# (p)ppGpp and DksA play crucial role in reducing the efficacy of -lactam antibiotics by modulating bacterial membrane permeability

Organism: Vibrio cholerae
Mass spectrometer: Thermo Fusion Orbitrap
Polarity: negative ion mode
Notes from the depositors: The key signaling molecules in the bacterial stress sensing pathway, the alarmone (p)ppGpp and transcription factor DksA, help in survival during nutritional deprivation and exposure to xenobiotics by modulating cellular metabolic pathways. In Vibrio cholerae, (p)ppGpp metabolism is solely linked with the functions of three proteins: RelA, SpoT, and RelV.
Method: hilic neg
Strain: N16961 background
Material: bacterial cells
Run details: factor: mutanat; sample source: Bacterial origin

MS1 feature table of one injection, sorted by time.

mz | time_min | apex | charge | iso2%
366.791 | 6.61 | 1.0e4 | - | -
282.791 | 6.61 | 9.2e3 | - | -
118.041 | 6.61 | 8.5e3 | - | -
420.721 | 6.61 | 6.8e3 | - | -
480.742 | 6.61 | 6.5e3 | - | -
252.905 | 6.61 | 5.9e3 | - | -
234.158 | 6.61 | 5.9e3 | - | -
274.887 | 6.61 | 5.9e3 | - | -
80.917 | 6.61 | 5.5e3 | - | -
576.722 | 6.61 | 5.5e3 | - | -
348.820 | 6.61 | 4.7e3 | - | -
99.926 | 6.61 | 4.5e3 | - | -
258.039 | 6.64 | 2.1e4 | - | -
406.810 | 6.64 | 1.3e4 | - | -
510.860 | 6.64 | 1.1e4 | - | -
456.698 | 6.64 | 7.3e3 | - | -
524.772 | 6.64 | 6.4e3 | - | -
396.909 | 6.64 | 6.3e3 | - | -
223.082 | 6.64 | 5.5e3 | - | -
410.820 | 6.64 | 5.4e3 | - | -
622.749 | 6.64 | 4.6e3 | - | -
499.650 | 6.64 | 4.6e3 | - | -
168.980 | 6.64 | 4.5e3 | - | -
601.139 | 6.67 | 1.9e4 | - | -
178.841 | 6.67 | 9.4e3 | - | -
124.040 | 6.67 | 7.7e3 | - | -
372.864 | 6.67 | 7.7e3 | - | -
274.141 | 6.67 | 7.1e3 | - | -
140.986 | 6.67 | 6.5e3 | - | -
141.056 | 6.67 | 5.4e3 | - | -
127.076 | 6.67 | 5.4e3 | - | -
108.021 | 6.67 | 4.7e3 | - | -
539.139 | 6.70 | 3.9e4 | - | -
341.109 | 6.70 | 2.4e4 | - | -
83.025 | 6.70 | 2.4e4 | - | -
661.161 | 6.70 | 1.5e4 | - | -
549.167 | 6.70 | 1.5e4 | - | -
106.041 | 6.70 | 1.2e4 | - | -
541.136 | 6.70 | 1.1e4 | - | -
239.017 | 6.70 | 9.5e3 | - | -
